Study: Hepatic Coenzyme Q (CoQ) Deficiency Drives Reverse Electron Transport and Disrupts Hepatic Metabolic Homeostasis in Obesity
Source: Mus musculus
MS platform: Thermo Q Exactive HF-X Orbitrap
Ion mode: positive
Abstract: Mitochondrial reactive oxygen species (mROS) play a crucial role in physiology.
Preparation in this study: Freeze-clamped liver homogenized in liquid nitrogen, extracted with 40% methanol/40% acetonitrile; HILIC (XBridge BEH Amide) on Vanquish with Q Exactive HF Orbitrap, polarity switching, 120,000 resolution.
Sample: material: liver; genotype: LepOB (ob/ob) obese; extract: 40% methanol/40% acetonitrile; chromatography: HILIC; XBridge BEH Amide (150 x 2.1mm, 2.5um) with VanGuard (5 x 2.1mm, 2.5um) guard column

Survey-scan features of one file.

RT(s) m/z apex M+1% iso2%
384 121.966 5.7e5 - -
385 146.093 2.6e6 5 -
386 162.113 7.7e7 8 1
386 184.095 3.0e6 7 -
386 125.021 3.1e5 - -
386 163.110 2.8e5 11 -
386 200.068 1.8e5 - -
389 247.058 2.8e5 7 -
389 162.074 1.8e5 - -
390 132.102 4.4e5 5 -
392 138.968 2.0e5 - -
393 144.102 2.6e5 - -
394 118.087 1.3e7 6 -
394 100.076 2.1e6 5 -
394 87.045 9.9e5 4 -
394 129.066 3.4e5 5 -
394 140.068 1.9e5 - -
401 173.079 2.4e6 6 -
404 90.056 9.7e5 - -
404 176.103 2.0e5 - -
405 88.076 5.5e5 - -
405 175.108 3.2e5 7 -
412 122.081 7.1e5 4 -
412 288.075 6.9e5 8 4
412 365.105 6.3e5 11 -
415 76.040 3.7e5 - -
416 121.966 1.2e6 - -
416 186.009 9.7e5 7 47
416 123.965 5.5e5 2 -
416 131.082 3.9e5 - -
419 120.066 3.8e5 4 -
419 147.076 1.9e5 - -
420 104.071 5.1e5 4 -
420 87.045 2.0e5 - -
424 283.084 6.1e5 9 4
424 244.075 3.2e5 9 4
424 261.102 2.8e5 9 -
428 175.083 2.1e5 - -
431 146.118 1.2e7 8 -
431 74.097 2.0e5 6 -
434 148.080 1.6e6 2 1
434 185.032 8.0e5 7 -
434 226.050 2.4e5 9 -
435 130.050 2.9e7 6 1
435 147.077 2.8e7 0 1
435 169.059 1.0e7 5 1
435 84.045 3.8e6 5 -
435 151.048 2.5e6 5 -
435 152.032 2.1e6 5 1
435 191.040 1.6e6 6 -
435 359.091 4.3e5 12 -
435 101.072 4.2e5 - -
435 527.143 3.9e5 17 -
435 337.109 3.0e5 12 -
435 315.127 2.8e5 12 -
435 167.022 2.0e5 - -
435 521.126 1.9e5 16 -
436 233.915 1.1e6 - -
436 235.913 1.0e6 5 -
436 147.984 2.7e5 - -
436 131.962 2.6e5 - -
436 148.073 2.2e5 - -
437 144.982 1.4e7 4 -
437 103.956 2.9e6 2 50
437 262.129 2.1e5 11 -
440 252.144 1.8e5 11 -
441 237.911 2.0e5 - -
444 104.993 2.7e5 - -
445 448.143 2.5e5 16 -
447 296.066 1.4e6 9 7
448 258.110 5.6e7 9 1
448 280.092 1.5e7 9 1
448 537.195 7.4e6 16 3
448 104.107 5.3e6 5 -
448 515.213 5.0e5 16 -
448 221.019 4.2e5 6 -
448 794.298 3.6e5 - -
448 304.175 2.5e5 14 -
448 553.169 2.4e5 13 -
448 336.087 2.2e5 - -
448 259.108 2.1e5 - -
448 184.073 2.1e5 - -
449 160.133 6.0e6 8 -
451 189.123 2.5e5 - -
453 106.050 2.1e5 - -
458 198.124 2.3e5 9 -
463 276.144 3.2e5 13 -
465 385.129 9.8e5 14 4
466 216.063 2.1e6 5 1
466 198.053 7.8e5 5 -
466 238.045 7.3e5 5 -
466 280.092 4.8e5 9 -
466 260.027 3.4e5 - -
468 365.105 2.6e5 12 -
469 212.053 2.1e5 7 -
474 248.113 1.4e6 10 -
475 203.053 9.8e5 6 -
475 198.085 4.8e5 6 -
475 133.061 1.9e5 - -
477 176.103 3.6e5 7 -
477 159.077 3.4e5 6 -
478 148.061 3.7e5 6 -
485 234.918 1.9e5 - -
488 290.160 1.1e6 13 -
489 128.954 1.0e6 - -
495 441.155 2.4e5 17 -
495 367.121 2.0e5 - -
495 175.071 1.9e5 - -
496 148.061 9.7e6 5 1
496 130.050 4.1e6 5 1
496 262.129 2.8e6 11 -
496 84.045 1.2e6 4 -
496 192.024 7.3e5 5 -
496 102.055 5.6e5 - -
496 388.254 4.3e5 17 -
496 214.006 2.8e5 7 -
496 227.034 2.6e5 - -
497 276.144 3.8e6 13 -
497 344.228 1.1e6 16 1
497 327.201 3.7e5 - -
497 301.205 2.1e5 - -
499 666.132 3.2e5 27 -
499 365.105 2.0e5 14 -
500 170.093 2.1e5 - -
504 178.993 3.3e5 - -
510 158.013 1.1e6 - -
510 104.993 3.7e5 - -
511 306.155 9.2e5 14 -
515 261.145 5.2e6 12 -
515 134.045 2.8e5 5 -
517 180.979 5.5e5 - -
517 262.982 2.7e5 7 -
525 198.089 3.3e5 7 -
527 200.023 7.2e5 - -
530 810.134 2.0e5 34 -
534 348.070 4.3e6 11 1
534 370.052 5.5e5 11 -
534 392.034 1.9e5 - -
538 156.077 2.0e5 - -
540 173.021 4.0e6 3 1
540 98.985 2.4e6 - -
540 195.003 1.1e6 3 -
540 216.985 3.0e5 - -
540 426.048 2.0e5 - -
544 332.562 1.1e6 20 -
544 130.050 2.9e5 5 -
545 664.116 4.6e6 22 5
545 123.056 1.7e6 6 -
545 686.099 4.0e5 24 -
545 147.076 2.6e5 6 -
547 608.089 9.7e5 18 -
547 204.087 2.6e5 - -
547 630.071 1.8e5 - -
549 335.074 2.3e5 - -
552 325.043 1.4e6 9 -
552 97.029 3.1e5 - -
552 347.025 2.9e5 - -
554 170.058 9.0e5 - -
555 212.043 5.8e5 - -
556 128.954 6.2e5 - -
558 349.054 3.3e5 11 -
558 137.046 3.1e5 - -
561 405.010 9.6e5 9 3
561 584.089 7.2e5 16 -
561 589.045 2.6e5 16 -
561 281.048 2.3e5 - -
561 567.063 2.1e5 15 -
568 142.948 3.0e5 - -
571 164.930 1.9e5 - -
575 142.027 5.2e5 - -
578 631.150 2.2e5 - -
579 168.123 2.3e5 - -
582 364.065 3.4e5 10 -
585 219.005 3.9e5 7 -
585 273.037 1.9e5 - -
585 237.016 1.8e5 - -
589 229.088 4.1e5 15 -
589 457.169 3.3e5 16 8
592 239.001 3.6e5 - -
594 428.037 1.3e6 9 3
594 74.097 2.6e5 - -
594 281.048 2.5e5 8 -
594 198.089 1.9e5 - -
594 260.049 1.8e5 18 -
595 674.074 2.1e6 23 52
595 121.967 2.1e6 2 50
595 613.160 6.1e5 26 9
595 696.056 3.2e5 27 59
595 145.979 2.2e5 - -
598 144.982 3.2e7 4 48
598 103.956 7.2e6 2 47
598 235.913 1.3e6 - -
598 186.009 1.3e6 7 46
598 131.962 7.9e5 - -
598 133.960 3.9e5 - -
598 254.071 3.5e5 12 43
598 237.911 2.6e5 - -
599 233.915 1.5e6 - -
599 225.207 3.7e5 - -
602 184.074 4.7e7 6 1
602 262.051 3.0e6 5 4
602 367.140 8.4e5 9 -
602 286.087 4.4e5 8 -
602 284.033 3.6e5 6 -
603 206.055 5.3e6 5 1
603 389.121 5.7e5 10 -
603 222.029 4.8e5 6 7
603 125.000 1.9e5 - -
603 86.097 1.8e5 - -
605 127.039 2.5e5 - -
605 225.016 2.2e5 - -
605 283.019 2.1e5 - -
605 243.027 2.0e5 - -
605 261.037 2.0e5 - -
610 359.125 2.2e5 - -
624 233.150 7.3e5 10 -
649 399.145 9.8e5 14 -
666 128.954 8.7e5 - -
669 173.079 9.9e5 - -
687 508.003 2.1e5 10 -
710 203.150 2.7e5 8 -
755 242.642 4.3e5 22 -
756 116.071 1.3e6 5 -
756 133.097 1.1e6 5 -
756 115.087 5.5e5 5 -
764 262.982 1.9e5 9 -
770 175.119 1.3e6 6 -
771 156.077 2.6e6 6 1
771 110.072 5.6e5 5 -
793 246.181 6.4e6 12 -
808 169.095 2.7e5 6 -
808 129.102 2.5e5 - -
810 147.113 2.5e6 7 -
810 130.086 1.5e6 6 -
810 84.081 3.4e5 5 -
814 161.129 5.7e5 7 -
814 144.102 2.1e5 8 -
820 191.139 2.5e5 9 -
841 292.202 3.4e5 17 -
883 189.160 9.8e5 10 -
921 161.129 7.9e5 7 -
923 165.051 2.0e5 7 15
925 158.013 2.2e6 - -
926 181.029 3.5e6 7 1
926 180.979 4.6e5 4 -
926 143.995 2.2e5 - -
928 140.002 9.8e6 4 1
928 98.976 2.1e6 2 1
928 138.968 2.0e5 - -
929 200.023 1.7e6 7 1
929 122.081 8.9e5 4 -
929 158.997 3.7e5 4 -
929 177.007 3.2e5 4 -
932 184.073 1.8e5 - -
936 104.071 2.0e5 - -
939 194.118 1.9e5 - -
951 281.048 4.1e5 - -
951 263.038 2.2e5 - -
996 252.163 2.3e5 22 -
1008 100.113 5.3e5 - -
1042 123.056 2.8e5 7 -
1055 88.076 9.4e5 - -
1060 205.086 3.1e5 14 -
1062 239.001 1.6e6 3 7
1064 313.143 1.9e5 17 -
1065 381.297 2.4e5 21 -
1068 371.315 2.9e5 22 -
1068 391.284 2.6e5 23 -
1068 413.266 2.1e5 20 -
1069 151.123 1.8e5 - -
1075 137.107 3.2e5 - -
1135 274.941 3.3e5 - -
1135 254.071 2.3e5 12 48
1137 186.009 9.0e5 6 46
1141 233.915 1.2e6 - -
1141 237.911 2.4e5 - -
1146 173.079 1.6e6 - -
1146 121.966 7.2e5 2 -
1150 235.913 1.1e6 - -
1153 276.940 2.8e5 8 -
1154 179.035 2.6e5 5 -
1172 130.159 4.0e5 8 -
1218 178.123 1.3e6 11 1
1285 102.128 2.1e5 8 -
1289 129.102 3.4e5 5 -
1305 297.202 5.4e5 11 -
1305 267.968 4.3e5 5 93
1305 253.176 2.4e5 - -
1307 179.035 3.0e6 4 42
